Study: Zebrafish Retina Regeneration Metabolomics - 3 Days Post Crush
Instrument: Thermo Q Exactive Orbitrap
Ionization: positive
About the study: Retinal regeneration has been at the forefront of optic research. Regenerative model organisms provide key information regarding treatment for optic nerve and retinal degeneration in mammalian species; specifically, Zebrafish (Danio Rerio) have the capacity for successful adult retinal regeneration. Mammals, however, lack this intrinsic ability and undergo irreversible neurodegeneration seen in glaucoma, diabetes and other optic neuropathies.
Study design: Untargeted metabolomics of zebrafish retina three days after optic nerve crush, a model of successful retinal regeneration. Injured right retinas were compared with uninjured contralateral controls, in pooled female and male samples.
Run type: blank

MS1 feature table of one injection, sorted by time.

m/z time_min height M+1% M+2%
212.143 7.37 2.9e4 - -
305.251 7.37 2.7e4 - -
217.102 7.39 4.1e4 - -
189.148 7.39 3.8e4 - -
206.152 7.41 4.5e4 - -
258.061 7.41 4.0e4 - -
388.849 7.41 3.4e4 - -
110.060 7.41 2.8e4 - -
368.137 7.43 5.7e4 - -
228.196 7.43 4.1e4 - -
172.097 7.43 2.7e4 - -
305.069 7.44 3.4e4 - -
234.908 7.46 4.6e4 - -
368.844 7.46 3.4e4 - -
152.016 7.46 3.4e4 - -
271.226 7.46 3.2e4 - -
180.107 7.46 3.2e4 - -
288.253 7.48 5.8e4 - -
215.016 7.48 4.5e4 - -
346.062 7.48 4.4e4 - -
90.055 7.48 3.5e4 - -
283.224 7.48 3.4e4 - -
309.227 7.48 3.1e4 - -
113.071 7.50 3.9e4 - -
293.945 7.50 3.9e4 - -
193.107 7.50 3.1e4 - -
306.300 7.50 2.9e4 - -
123.044 7.50 2.8e4 - -
330.008 7.51 3.2e4 - -
177.112 7.51 3.0e4 - -
389.883 7.51 2.9e4 - -
742.741 7.51 2.8e4 - -
752.697 7.53 3.9e4 - -
188.128 7.53 3.3e4 - -
264.253 7.53 3.2e4 - -
114.111 7.53 3.0e4 - -
610.757 7.55 5.0e4 - -
251.164 7.57 3.1e4 - -
390.825 7.57 2.9e4 - -
473.973 7.58 4.3e4 - -
116.034 7.60 4.8e4 - -
147.984 7.62 3.7e4 - -
332.933 7.62 3.5e4 - -
131.070 7.62 2.7e4 - -
495.954 7.64 6.0e4 - -
148.097 7.64 3.1e4 - -
137.096 7.64 2.7e4 - -
217.112 7.65 3.8e4 - -
577.959 7.65 3.3e4 - -
143.070 7.65 3.2e4 - -
109.065 7.65 3.1e4 - -
236.172 7.65 3.1e4 - -
165.147 7.65 2.8e4 - -
615.913 7.67 5.5e4 - -
140.962 7.67 4.6e4 - -
237.185 7.67 3.0e4 - -
436.342 7.67 2.9e4 - -
183.988 7.67 2.3e4 - -
593.931 7.71 5.6e4 - -
312.854 7.74 5.3e4 - -
173.117 7.74 3.4e4 - -
260.883 7.74 3.1e4 - -
205.158 7.74 3.1e4 - -
261.917 7.76 5.5e4 - -
534.762 7.76 3.8e4 - -
425.907 7.76 3.1e4 - -
182.136 7.76 2.9e4 - -
187.096 7.76 2.9e4 - -
250.201 7.76 2.5e4 - -
115.088 7.77 3.3e4 - -
118.094 7.77 2.6e4 - -
176.128 7.79 4.7e4 - -
162.128 7.81 2.7e4 - -
324.877 7.83 4.1e4 - -
577.959 7.83 2.7e4 - -
142.962 7.83 2.6e4 - -
213.148 7.83 2.6e4 - -
139.963 7.84 5.7e4 - -
153.948 7.84 4.5e4 - -
428.036 7.84 4.3e4 - -
174.992 7.84 3.4e4 - -
144.952 7.84 3.0e4 - -
199.133 7.84 3.0e4 - -
162.058 7.84 2.6e4 - -
238.901 7.86 5.8e4 - -
147.149 7.86 5.6e4 - -
190.979 7.86 4.1e4 - -
217.998 7.86 3.7e4 - -
360.362 7.86 3.6e4 - -
200.184 7.86 3.3e4 - -
99.056 7.86 3.2e4 - -
137.096 7.86 2.9e4 - -
178.155 7.88 4.5e4 - -
297.916 7.88 3.9e4 - -
115.088 7.88 3.3e4 - -
123.044 7.88 2.6e4 - -
152.082 7.90 6.0e4 - -
178.009 7.90 4.8e4 - -
172.133 7.90 2.8e4 - -
147.984 7.90 2.7e4 - -
479.982 7.91 4.0e4 - -
283.224 7.91 3.6e4 - -
278.872 7.91 3.5e4 - -
172.106 7.91 2.9e4 - -
346.859 7.95 5.5e4 - -
244.911 7.95 3.3e4 - -
154.942 7.95 3.0e4 - -
187.096 7.95 2.9e4 - -
436.784 7.97 3.4e4 - -
148.097 7.97 2.8e4 - -
310.860 7.98 4.9e4 - -
296.882 7.98 3.9e4 - -
309.227 7.98 2.9e4 - -
114.111 7.98 2.9e4 - -
164.136 7.98 2.9e4 - -
108.045 7.98 2.6e4 - -
507.981 8.00 4.4e4 - -
157.074 8.00 3.8e4 - -
189.148 8.00 3.0e4 - -
282.865 8.00 3.0e4 - -
384.813 8.00 2.9e4 - -
144.102 8.00 2.8e4 - -
171.076 8.00 2.7e4 - -
458.000 8.00 2.5e4 - -
398.830 8.02 5.6e4 - -
133.097 8.02 4.2e4 - -
272.906 8.04 3.5e4 - -
165.147 8.04 2.6e4 - -
101.079 8.05 2.5e4 - -
169.159 8.05 2.4e4 - -
141.164 8.05 2.3e4 - -
81.018 8.07 3.1e4 - -
493.796 8.09 3.1e4 - -
205.158 8.09 3.0e4 - -
258.061 8.09 2.5e4 - -
293.871 8.11 6.1e4 - -
275.860 8.11 5.9e4 - -
373.837 8.11 5.5e4 - -
263.881 8.11 4.5e4 - -
515.778 8.11 4.0e4 - -
417.801 8.11 3.9e4 - -
391.847 8.12 5.3e4 - -
307.892 8.12 5.1e4 - -
365.829 8.12 4.8e4 - -
315.853 8.12 4.6e4 - -
164.136 8.12 3.1e4 - -
131.070 8.12 2.6e4 - -
498.952 8.14 4.0e4 - -
132.957 8.14 3.4e4 - -
116.962 8.18 3.6e4 - -
378.994 8.18 3.1e4 - -
377.996 8.18 2.9e4 - -
237.185 8.18 2.9e4 - -
148.097 8.18 2.6e4 - -
204.123 8.18 2.4e4 - -
294.895 8.19 4.0e4 - -
227.010 8.19 3.9e4 - -
118.095 8.19 2.9e4 - -
265.056 8.21 6.0e4 - -
464.008 8.21 5.5e4 - -
395.809 8.21 4.9e4 - -
316.877 8.21 4.7e4 - -
238.952 8.21 4.3e4 - -
236.947 8.21 4.2e4 - -
382.856 8.21 3.8e4 - -
115.088 8.21 3.0e4 - -
212.944 8.21 3.0e4 - -
117.960 8.23 2.6e4 - -
162.168 8.25 6.1e4 - -
239.905 8.25 4.0e4 - -
197.926 8.25 3.7e4 - -
172.106 8.25 2.7e4 - -
226.012 8.26 5.2e4 - -
116.972 8.26 4.2e4 - -
81.045 8.26 3.0e4 - -
295.902 8.26 2.5e4 - -
142.991 8.28 5.9e4 - -
263.918 8.28 4.3e4 - -
312.860 8.28 3.5e4 - -
394.821 8.28 3.4e4 - -
335.840 8.28 3.0e4 - -
108.045 8.28 2.9e4 - -
250.201 8.28 2.6e4 - -
227.164 8.28 2.5e4 - -
274.862 8.30 5.2e4 - -
141.983 8.30 3.7e4 - -
188.978 8.30 3.4e4 - -
292.873 8.30 3.4e4 - -
242.284 8.30 2.9e4 - -
114.111 8.30 2.8e4 - -
305.251 8.30 2.8e4 - -
112.112 8.30 2.6e4 - -
238.907 8.32 5.2e4 - -
116.952 8.32 4.2e4 - -
157.170 8.32 3.0e4 - -
215.936 8.32 2.7e4 - -
306.894 8.33 4.3e4 - -
199.133 8.33 3.4e4 - -
224.886 8.33 3.3e4 - -
346.859 8.33 3.1e4 - -
213.148 8.33 2.9e4 - -
235.205 8.33 2.6e4 - -
445.120 8.33 2.6e4 - -
165.127 8.33 2.5e4 - -
240.902 8.35 4.2e4 - -
217.112 8.37 3.4e4 - -
271.319 8.37 3.3e4 - -
314.855 8.37 3.3e4 - -
246.868 8.37 3.2e4 - -
367.044 8.37 2.8e4 - -
417.801 8.37 2.7e4 - -
118.123 8.37 2.3e4 - -
376.848 8.39 3.6e4 - -
244.896 8.39 3.5e4 - -
81.018 8.39 3.2e4 - -
240.131 8.39 2.7e4 - -
326.014 8.39 2.6e4 - -
101.079 8.39 2.5e4 - -
170.092 8.40 4.3e4 - -
269.174 8.40 2.8e4 - -
177.112 8.40 2.7e4 - -
327.078 8.42 2.3e4 - -
157.074 8.44 2.8e4 - -
258.923 8.47 5.4e4 - -
188.941 8.47 4.2e4 - -
146.030 8.47 3.9e4 - -
393.291 8.47 3.4e4 - -
192.062 8.49 6.0e4 - -
204.957 8.49 6.0e4 - -
228.933 8.49 5.4e4 - -
278.910 8.49 5.0e4 - -
246.945 8.49 4.6e4 - -
161.980 8.49 4.1e4 - -
277.967 8.49 3.7e4 - -
207.985 8.49 3.5e4 - -
115.088 8.49 3.2e4 - -
259.957 8.49 3.1e4 - -
356.899 8.49 3.0e4 - -
82.014 8.49 2.9e4 - -
230.929 8.49 2.8e4 - -
229.967 8.51 5.6e4 - -
210.923 8.51 5.5e4 - -
256.928 8.51 3.6e4 - -
308.900 8.51 3.6e4 - -
355.018 8.51 3.5e4 - -
272.944 8.51 2.9e4 - -
281.939 8.51 2.8e4 - -
125.112 8.53 5.1e4 - -
252.911 8.53 2.7e4 - -
172.097 8.53 2.5e4 - -
213.148 8.54 3.0e4 - -
151.997 8.54 2.9e4 - -
330.881 8.56 4.1e4 - -
169.159 8.58 2.8e4 - -
271.226 8.59 3.2e4 - -
241.031 8.59 2.5e4 - -
305.251 8.61 2.2e4 - -
97.040 8.63 2.3e4 - -
200.041 8.65 5.4e4 - -
276.071 8.66 3.3e4 - -
261.917 8.66 3.0e4 - -
238.901 8.66 2.9e4 - -
140.962 8.68 3.2e4 - -
115.088 8.68 2.9e4 - -
104.107 8.68 2.7e4 - -
310.113 8.68 2.4e4 - -
285.298 8.68 2.3e4 - -
108.056 8.70 3.3e4 - -
392.821 8.72 3.2e4 - -
148.097 8.72 2.4e4 - -
200.974 8.73 3.6e4 - -
99.056 8.73 2.6e4 - -
162.058 8.75 2.8e4 - -
240.925 8.75 2.7e4 - -
294.844 8.75 2.6e4 - -
332.842 8.75 2.5e4 - -
204.123 8.75 2.3e4 - -
122.099 8.75 2.1e4 - -
305.001 8.77 4.5e4 - -
507.981 8.77 2.7e4 - -
404.847 8.77 2.6e4 - -
172.133 8.77 2.4e4 - -
217.998 8.79 3.4e4 - -
175.119 8.79 2.5e4 - -
157.061 8.80 3.1e4 - -
298.951 8.80 2.6e4 - -
300.905 8.80 2.6e4 - -
201.123 8.80 2.6e4 - -
222.891 8.82 3.0e4 - -
81.045 8.82 2.7e4 - -
256.263 8.82 2.2e4 - -
244.896 8.84 3.3e4 - -
367.044 8.84 3.0e4 - -
326.014 8.86 3.8e4 - -
304.894 8.86 3.2e4 - -
310.860 8.86 3.0e4 - -
75.100 8.86 2.8e4 - -
131.070 8.86 2.7e4 - -
108.074 8.86 2.6e4 - -
177.160 8.87 5.7e4 - -
136.073 8.87 3.5e4 - -
144.102 8.87 2.3e4 - -
200.974 8.89 4.2e4 - -
108.056 8.89 3.2e4 - -
410.004 8.89 2.6e4 - -
179.143 8.89 2.5e4 - -
157.170 8.89 2.4e4 - -
156.102 8.89 2.2e4 - -
360.362 8.91 3.0e4 - -
368.841 8.91 2.9e4 - -
191.128 8.91 2.4e4 - -
193.107 8.93 2.6e4 - -
236.907 8.93 2.5e4 - -
101.079 8.93 2.4e4 - -
449.077 8.94 5.6e4 - -
109.065 8.94 3.3e4 - -
254.899 8.94 3.1e4 - -
97.040 8.94 2.9e4 - -
398.830 8.96 3.2e4 - -
240.092 8.96 2.6e4 - -
108.045 8.96 2.4e4 - -
285.298 8.96 2.3e4 - -
156.063 8.98 3.1e4 - -
251.164 8.98 2.1e4 - -
479.982 9.00 3.6e4 - -
240.131 9.00 2.9e4 - -
118.123 9.00 2.8e4 - -
458.000 9.00 2.8e4 - -
81.018 9.01 3.4e4 - -
200.974 9.01 3.1e4 - -
122.060 9.01 2.7e4 - -
205.158 9.01 2.6e4 - -
177.112 9.01 2.5e4 - -
163.123 9.01 2.1e4 - -
172.106 9.03 2.6e4 - -
110.060 9.03 2.2e4 - -
192.138 9.03 2.1e4 - -
376.848 9.05 4.2e4 - -
501.964 9.05 3.0e4 - -
310.860 9.05 2.7e4 - -
123.044 9.05 2.1e4 - -
168.123 9.07 3.0e4 - -
250.201 9.07 2.5e4 - -
613.159 9.08 5.6e4 - -
296.882 9.08 4.4e4 - -
362.875 9.08 4.4e4 - -
278.872 9.08 3.3e4 - -
264.253 9.08 3.3e4 - -
102.055 9.08 2.2e4 - -
307.083 9.10 6.1e4 - -
267.927 9.10 3.0e4 - -
162.058 9.10 2.8e4 - -
278.893 9.10 2.8e4 - -
143.070 9.10 2.5e4 - -
400.016 9.12 3.4e4 - -
200.974 9.12 2.9e4 - -
122.060 9.12 2.8e4 - -
372.830 9.12 2.5e4 - -
204.123 9.12 2.4e4 - -
275.934 9.14 4.4e4 - -
324.877 9.14 3.9e4 - -
136.048 9.14 3.2e4 - -
297.916 9.14 3.0e4 - -
262.945 9.14 2.8e4 - -
382.005 9.14 2.6e4 - -
341.003 9.15 5.2e4 - -
252.918 9.15 4.2e4 - -
227.164 9.15 2.9e4 - -
262.922 9.15 2.6e4 - -
242.284 9.17 3.0e4 - -
112.120 9.17 2.4e4 - -
251.164 9.17 2.2e4 - -
213.148 9.19 2.8e4 - -
269.174 9.19 2.6e4 - -
234.908 9.19 2.6e4 - -
236.994 9.19 2.6e4 - -
104.107 9.19 2.4e4 - -
332.331 9.21 3.0e4 - -
213.979 9.21 3.0e4 - -
327.078 9.22 2.5e4 - -
274.916 9.24 5.7e4 - -
404.874 9.24 5.6e4 - -
235.205 9.24 2.5e4 - -
162.128 9.24 2.5e4 - -
186.044 9.26 5.8e4 - -
430.873 9.26 5.2e4 - -
359.902 9.26 3.6e4 - -
217.112 9.26 3.5e4 - -
85.964 9.26 3.0e4 - -
184.003 9.26 2.7e4 - -
142.086 9.26 2.2e4 - -
418.828 9.28 5.8e4 - -
114.094 9.28 5.1e4 - -
378.034 9.28 5.0e4 - -
443.976 9.28 4.9e4 - -
147.990 9.28 4.4e4 - -
522.787 9.28 3.0e4 - -
370.847 9.28 3.0e4 - -
445.119 9.28 2.8e4 - -
151.950 9.28 2.4e4 - -
